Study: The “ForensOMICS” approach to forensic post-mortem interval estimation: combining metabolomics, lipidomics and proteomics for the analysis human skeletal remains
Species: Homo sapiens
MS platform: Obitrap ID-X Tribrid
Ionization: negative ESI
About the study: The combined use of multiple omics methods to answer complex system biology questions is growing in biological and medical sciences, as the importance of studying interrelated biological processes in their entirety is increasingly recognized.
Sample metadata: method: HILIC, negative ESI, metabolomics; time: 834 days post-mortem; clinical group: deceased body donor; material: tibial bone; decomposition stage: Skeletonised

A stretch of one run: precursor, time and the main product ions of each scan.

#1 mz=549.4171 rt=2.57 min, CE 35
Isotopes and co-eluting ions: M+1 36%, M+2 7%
96.959 7
173.406 2
531.442 1
549.417 100

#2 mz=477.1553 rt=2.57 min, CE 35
101.891 11
145.968 11
159.935 13
233.203 12
243.040 12
253.104 13
337.270 16
387.155 14
397.702 14
405.169 100
409.190 13
431.319 14
441.145 90
477.157 72

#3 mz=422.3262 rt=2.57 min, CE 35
89.024 21
98.057 18
223.049 17
225.998 22
244.009 100
305.809 17
376.105 50
376.273 22
387.770 20

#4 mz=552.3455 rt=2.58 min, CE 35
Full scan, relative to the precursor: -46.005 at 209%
112.985 100
113.922 15
199.829 17
214.947 18
253.216 18
374.162 18
506.290 41

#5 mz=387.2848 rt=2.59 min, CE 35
122.920 100
164.182 97
191.158 86
199.212 86
329.807 86

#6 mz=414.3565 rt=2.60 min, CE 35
120.972 88
141.123 75
183.952 85
191.807 79
249.150 100
251.725 82
281.693 87
290.858 94

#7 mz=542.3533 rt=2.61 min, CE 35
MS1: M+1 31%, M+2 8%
139.353 15
158.141 14
173.400 37
173.409 100
195.643 17
239.219 15

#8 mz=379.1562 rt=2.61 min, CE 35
88.970 5
99.925 5
104.882 5
116.928 15
146.960 38
150.995 4
163.940 5
167.149 5
174.955 100
188.996 5
205.889 5
242.942 14
379.157 26

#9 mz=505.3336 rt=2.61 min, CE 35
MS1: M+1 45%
92.972 9
99.077 8
122.947 9
148.039 10
256.233 9
360.378 9
387.260 8
441.193 18
505.333 100

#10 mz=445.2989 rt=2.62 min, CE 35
68.995 29
89.037 7
92.908 6
98.056 8
112.985 100
122.917 7
162.906 6
363.704 7
363.986 7

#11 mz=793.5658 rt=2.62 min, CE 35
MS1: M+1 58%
116.071 3
118.103 4
122.967 3
130.086 5
132.928 3
151.087 10
163.016 3
168.113 8
185.164 4
187.951 4
411.261 5
504.414 23
522.424 28
527.314 4
539.738 5
552.434 9
647.389 4
747.560 100

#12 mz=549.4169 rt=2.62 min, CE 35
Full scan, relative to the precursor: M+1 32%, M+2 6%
96.959 6
173.407 2
549.417 100

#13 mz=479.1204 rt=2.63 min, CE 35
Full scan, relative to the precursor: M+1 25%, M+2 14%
71.094 5
219.074 5
236.075 5
310.092 5
330.218 5
338.413 5
362.182 11
378.177 6
406.172 100
409.328 6
442.148 46
444.146 55

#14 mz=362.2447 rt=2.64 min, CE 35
61.988 100
150.027 44
164.816 41
272.301 39

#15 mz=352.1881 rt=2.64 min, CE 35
111.010 92
228.999 73
266.841 100
341.805 74

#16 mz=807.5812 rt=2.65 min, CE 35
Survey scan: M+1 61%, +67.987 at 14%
110.877 2
130.087 5
151.087 3
153.177 2
168.113 3
214.891 3
425.273 7
469.125 3
481.081 3
504.415 24
522.425 18
552.436 15
586.316 3
615.600 3
629.524 3
720.481 4
761.420 6
761.577 100

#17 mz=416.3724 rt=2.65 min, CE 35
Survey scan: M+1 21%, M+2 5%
84.008 100
111.963 19
127.978 18
145.005 18
158.000 21
183.103 18
297.128 20
353.077 21
370.295 35

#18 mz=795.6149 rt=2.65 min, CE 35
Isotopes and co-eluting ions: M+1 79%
113.106 9
122.928 11
200.077 11
278.301 12
308.710 13
325.187 13
370.396 14
419.351 100
749.563 37
759.557 30

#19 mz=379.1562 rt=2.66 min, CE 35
116.928 13
122.923 6
146.960 34
158.131 5
174.955 100
233.867 5
242.942 17
249.294 6
291.956 6
317.161 5
323.392 7
379.157 26

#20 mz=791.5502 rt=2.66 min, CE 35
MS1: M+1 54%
94.036 3
108.890 3
122.901 5
151.087 11
248.116 5
267.192 6
350.304 6
411.261 10
502.399 9
520.410 30
550.418 15
595.178 6
745.545 100

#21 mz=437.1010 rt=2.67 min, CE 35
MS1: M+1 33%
96.009 3
133.022 3
138.081 3
155.082 3
164.926 7
174.955 4
195.063 4
231.197 4
421.070 35
422.078 43
423.229 3
437.101 100

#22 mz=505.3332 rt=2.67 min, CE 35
95.952 11
96.959 42
102.038 8
102.138 9
112.053 9
122.881 8
151.045 8
158.196 10
205.848 11
407.118 9
505.334 100

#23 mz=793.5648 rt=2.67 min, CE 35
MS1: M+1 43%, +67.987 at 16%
93.930 3
130.086 6
148.183 6
184.087 6
188.791 6
312.085 8
417.429 8
441.284 9
467.735 6
504.415 23
522.424 22
552.435 9
747.558 100

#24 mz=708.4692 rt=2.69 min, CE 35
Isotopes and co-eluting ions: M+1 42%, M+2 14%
96.960 4
205.050 3
293.019 3
480.860 3
496.352 3
562.564 3
663.448 5
708.469 100

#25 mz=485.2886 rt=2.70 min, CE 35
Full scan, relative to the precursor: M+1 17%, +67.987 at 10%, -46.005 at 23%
93.167 10
95.219 8
118.631 9
147.283 9
147.292 15
147.301 15
147.311 41
147.320 21
147.329 11
173.404 62
273.102 27
439.283 100

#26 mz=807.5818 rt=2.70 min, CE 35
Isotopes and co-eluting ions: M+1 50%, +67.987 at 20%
122.874 3
130.087 5
131.077 3
151.087 5
168.113 5
186.124 3
287.241 3
296.362 3
312.262 3
332.258 3
425.276 7
504.414 17
522.425 23
552.436 16
629.327 4
761.425 4
761.575 100

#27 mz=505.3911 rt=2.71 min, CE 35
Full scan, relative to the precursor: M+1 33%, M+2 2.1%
73.971 13
86.961 13
95.952 15
96.135 11
96.959 100
257.909 12
336.132 12

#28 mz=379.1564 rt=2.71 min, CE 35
83.977 6
146.960 35
174.117 6
174.955 100
191.965 5
242.942 9

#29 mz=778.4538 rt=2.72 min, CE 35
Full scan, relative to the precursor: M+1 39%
88.098 16
98.000 18
117.026 19
133.968 26
188.789 31
233.854 36
260.813 31
370.890 36
405.480 39
472.889 34
557.907 35
672.598 34
732.448 100
732.530 64

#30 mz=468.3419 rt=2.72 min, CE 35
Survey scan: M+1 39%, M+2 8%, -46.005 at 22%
74.746 5
76.429 4
76.524 4
82.369 4
82.474 5
90.473 5
93.182 4
93.698 4
97.316 4
127.409 5
134.174 4
144.645 4
159.567 4
168.507 4
173.408 42
184.108 96
188.370 5
422.337 100

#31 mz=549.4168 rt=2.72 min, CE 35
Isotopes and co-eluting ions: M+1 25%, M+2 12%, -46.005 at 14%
80.013 4
122.951 5
276.010 5
278.280 5
292.746 5
320.284 4
450.716 4
549.417 100

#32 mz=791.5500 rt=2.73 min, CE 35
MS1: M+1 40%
92.874 4
119.954 7
150.935 7
151.086 9
156.875 8
266.301 9
366.805 10
509.290 9
520.411 28
550.418 19
745.545 100

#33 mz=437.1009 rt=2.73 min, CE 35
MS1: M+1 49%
84.006 5
88.926 6
122.941 5
166.829 6
173.987 6
222.945 6
239.211 5
367.200 6
421.069 47
422.077 40
437.101 100

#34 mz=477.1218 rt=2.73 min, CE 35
96.960 100
131.161 38
162.113 40
333.697 38
394.059 36
405.170 87
436.779 46
455.849 43

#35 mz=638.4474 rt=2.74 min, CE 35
79.014 49
91.123 43
138.116 51
182.152 42
346.850 46
349.835 50
388.232 51
593.447 100
625.977 52

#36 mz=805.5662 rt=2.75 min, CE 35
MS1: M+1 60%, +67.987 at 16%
100.933 3
122.931 3
130.087 4
139.020 3
139.876 4
151.087 7
166.135 3
169.122 4
260.769 4
304.715 4
350.304 6
425.275 7
502.400 10
520.410 27
550.420 15
627.517 19
759.560 100

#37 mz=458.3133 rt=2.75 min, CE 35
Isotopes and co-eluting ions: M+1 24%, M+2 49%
80.086 29
81.078 38
100.933 100
103.027 30
115.920 99
158.974 49
215.112 30
217.826 33
290.004 33
363.417 30
369.446 30
388.365 30
435.768 31
441.176 31
441.835 38

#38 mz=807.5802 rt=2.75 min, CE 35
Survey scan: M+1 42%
122.830 3
130.086 9
134.118 4
151.087 5
172.008 3
186.123 4
213.166 4
219.084 4
264.811 4
360.338 4
504.415 31
522.424 23
552.436 8
625.084 4
629.324 6
629.521 6
761.422 7
761.575 100

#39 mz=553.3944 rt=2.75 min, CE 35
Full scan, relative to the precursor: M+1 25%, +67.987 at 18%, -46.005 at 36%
88.086 3
100.933 4
102.085 3
121.046 3
136.094 3
158.974 7
172.108 4
174.113 3
182.830 3
234.186 3
245.110 3
251.149 5
269.160 55
426.379 3
493.345 5
507.389 100

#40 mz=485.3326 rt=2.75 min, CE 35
71.893 2
100.922 3
116.050 38
124.164 3
146.060 6
156.045 14
273.102 100
399.871 3
439.282 8

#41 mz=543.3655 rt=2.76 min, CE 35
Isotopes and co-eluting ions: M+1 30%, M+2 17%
144.974 14
169.953 14
194.214 15
211.063 19
269.160 36
497.316 19
507.389 100
543.366 48

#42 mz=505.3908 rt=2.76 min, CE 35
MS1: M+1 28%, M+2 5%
96.959 8
173.408 2
505.391 100

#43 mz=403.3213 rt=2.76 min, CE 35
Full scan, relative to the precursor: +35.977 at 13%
65.780 7
67.158 8
70.219 8
79.297 7
119.080 9
140.749 9
145.809 7
161.340 8
173.408 100
203.365 8
252.580 8
259.618 8
351.107 10
367.644 8

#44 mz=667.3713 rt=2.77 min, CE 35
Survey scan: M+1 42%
100.933 38
109.040 4
115.920 16
116.071 8
158.975 45
168.113 4
169.869 4
186.124 7
295.236 8
334.006 4
378.311 28
396.321 32
411.261 7
426.332 14
445.884 4
582.546 4
621.457 100
635.178 4

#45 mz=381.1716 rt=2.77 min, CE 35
92.904 30
116.928 100
132.173 31
142.960 25
244.887 65
281.779 27
381.172 92

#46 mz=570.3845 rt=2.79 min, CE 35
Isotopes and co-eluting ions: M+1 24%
84.941 8
122.909 9
165.816 8
180.061 8
184.043 9
199.999 8
273.869 9
280.312 8
280.329 9
312.224 10
391.233 45
392.234 90
480.295 19
524.332 100

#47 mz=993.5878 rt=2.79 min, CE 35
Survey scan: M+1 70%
102.952 2
166.809 4
192.168 4
205.130 4
221.154 4
263.328 4
277.179 11
290.270 5
395.242 100
449.252 9
536.032 4
580.362 4
733.007 4
733.347 4

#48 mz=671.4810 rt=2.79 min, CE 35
105.095 57
122.105 56
133.059 64
146.910 53
155.106 68
317.292 55
395.241 92
414.188 73
415.191 100
462.094 56

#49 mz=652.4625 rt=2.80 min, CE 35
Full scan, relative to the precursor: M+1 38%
92.985 4
218.977 4
263.947 5
276.992 5
311.204 4
350.217 5
351.221 8
368.228 17
369.231 26
465.303 5
521.403 5
589.452 6
607.460 100

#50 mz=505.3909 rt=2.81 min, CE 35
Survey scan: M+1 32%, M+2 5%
96.959 6
459.340 1
505.391 100

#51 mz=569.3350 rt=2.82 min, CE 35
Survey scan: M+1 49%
83.902 4
125.873 4
160.908 5
171.851 5
242.237 5
255.232 5
316.804 4
376.347 5
391.232 43
392.234 100
455.965 5
465.459 4
480.295 11
524.331 62
540.747 5
563.560 5

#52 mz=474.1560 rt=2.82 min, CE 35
74.955 3
120.067 3
163.141 3
166.846 3
168.995 3
198.185 3
219.865 3
220.867 25
232.243 3
263.990 3
347.417 3
442.855 3
474.156 100

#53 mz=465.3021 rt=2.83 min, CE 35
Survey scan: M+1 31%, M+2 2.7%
96.959 21
465.302 100

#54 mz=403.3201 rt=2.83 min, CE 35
96.065 36
103.090 35
279.871 46
357.156 100
358.214 41

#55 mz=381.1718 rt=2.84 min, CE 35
71.013 8
99.925 13
116.928 38
129.884 7
143.107 9
171.138 14
197.154 10
199.169 9
224.102 7
250.762 8
300.742 8
381.172 100

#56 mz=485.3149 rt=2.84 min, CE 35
69.047 3
109.065 5
116.050 39
144.996 3
146.060 5
148.017 3
156.045 11
220.907 3
273.102 100
273.221 4
379.281 3
421.273 32
434.963 4
439.283 46
485.316 27

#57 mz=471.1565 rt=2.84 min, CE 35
102.055 5
116.050 12
139.006 11
168.113 5
169.926 4
186.124 6
187.127 5
217.868 16
273.755 3
314.019 4
335.071 5
375.660 4
399.121 11
407.345 38
425.305 10
425.356 34
443.305 11
471.157 100

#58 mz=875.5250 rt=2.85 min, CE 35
115.981 13
127.964 16
139.058 14
144.129 16
147.884 18
279.301 24
590.153 23
610.200 19
837.116 21
875.525 100

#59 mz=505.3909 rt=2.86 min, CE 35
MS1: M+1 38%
96.959 8
142.036 1
183.232 1
300.909 1
312.272 1
319.813 1
413.372 1
441.331 1
459.339 2
469.284 2
505.391 100

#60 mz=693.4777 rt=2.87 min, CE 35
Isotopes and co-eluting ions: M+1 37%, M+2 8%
130.087 4
168.113 6
186.124 6
248.185 4
262.707 4
392.825 4
404.326 8
405.329 29
422.337 15
423.340 19
452.349 4
452.925 4
453.349 6
558.272 5
630.523 6
648.339 7
648.475 100
648.530 7

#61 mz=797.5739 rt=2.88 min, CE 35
96.959 9
106.900 5
122.140 5
122.949 8
130.087 6
186.123 8
244.142 7
277.058 8
386.345 6
411.258 8
465.302 100
609.382 21
751.555 41
759.566 9
761.573 19
784.655 8

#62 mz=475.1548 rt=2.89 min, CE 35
122.944 6
165.055 9
186.928 8
221.866 13
287.213 6
407.387 9
429.805 7
457.143 8
475.155 100

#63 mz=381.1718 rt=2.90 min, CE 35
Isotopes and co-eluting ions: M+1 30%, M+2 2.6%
72.926 1
84.938 4
91.915 1
98.027 1
99.925 11
100.933 8
115.920 4
116.928 40
133.985 1
172.955 1
195.125 1
291.970 1
333.287 1
337.182 3
363.163 1
369.173 1
381.172 100

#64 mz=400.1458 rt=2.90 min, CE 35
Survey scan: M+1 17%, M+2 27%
70.932 16
94.919 14
99.925 22
118.899 23
135.901 14
174.067 11
201.944 12
384.159 16
400.146 100

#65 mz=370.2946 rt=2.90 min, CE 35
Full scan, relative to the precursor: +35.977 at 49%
63.088 42
76.975 50
131.915 43
158.060 100
187.895 47

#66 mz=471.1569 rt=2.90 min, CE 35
91.071 12
93.099 9
96.959 13
116.050 34
137.904 10
139.006 52
201.185 11
217.868 30
275.284 12
315.978 12
354.243 18
399.400 11
407.345 44
425.356 51
471.157 100

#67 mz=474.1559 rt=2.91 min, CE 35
121.982 10
126.091 10
287.861 11
474.156 100

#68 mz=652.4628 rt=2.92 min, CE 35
78.013 24
86.935 23
109.920 26
125.097 45
159.957 25
205.244 30
221.758 24
499.362 48
607.459 100

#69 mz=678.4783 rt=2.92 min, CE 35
82.976 47
86.068 46
103.893 40
114.017 45
160.103 43
187.799 40
220.893 46
222.084 54
475.377 55
483.157 57
570.477 51
633.474 100

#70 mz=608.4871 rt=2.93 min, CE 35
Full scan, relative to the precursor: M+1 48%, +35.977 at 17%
93.077 6
150.921 6
155.107 26
171.102 89
171.109 12
209.117 18
263.981 6
283.291 6
316.967 6
327.216 34
421.889 7
430.130 8
562.438 9
608.488 100

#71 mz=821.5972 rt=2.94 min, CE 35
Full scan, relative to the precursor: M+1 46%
130.087 3
151.087 6
168.113 4
186.124 5
298.247 3
362.341 4
411.259 5
431.362 2
478.513 2
532.446 27
536.440 4
550.456 23
558.036 2
580.467 13
775.592 100

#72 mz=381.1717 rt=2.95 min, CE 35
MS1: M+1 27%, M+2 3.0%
84.938 4
95.916 1
99.925 12
100.933 8
115.920 5
116.928 34
176.899 1
244.887 1
319.171 1
337.182 4
351.162 1
369.172 1
381.172 100

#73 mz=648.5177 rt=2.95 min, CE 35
142.992 11
168.900 12
177.857 12
373.307 14
480.295 23
503.847 14
588.459 15
648.519 100

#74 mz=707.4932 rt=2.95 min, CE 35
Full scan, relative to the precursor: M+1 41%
130.087 10
168.114 4
186.125 6
199.182 3
252.233 3
294.181 2
312.267 3
321.255 5
404.329 32
422.340 37
425.278 7
452.350 18
661.427 2
661.493 100
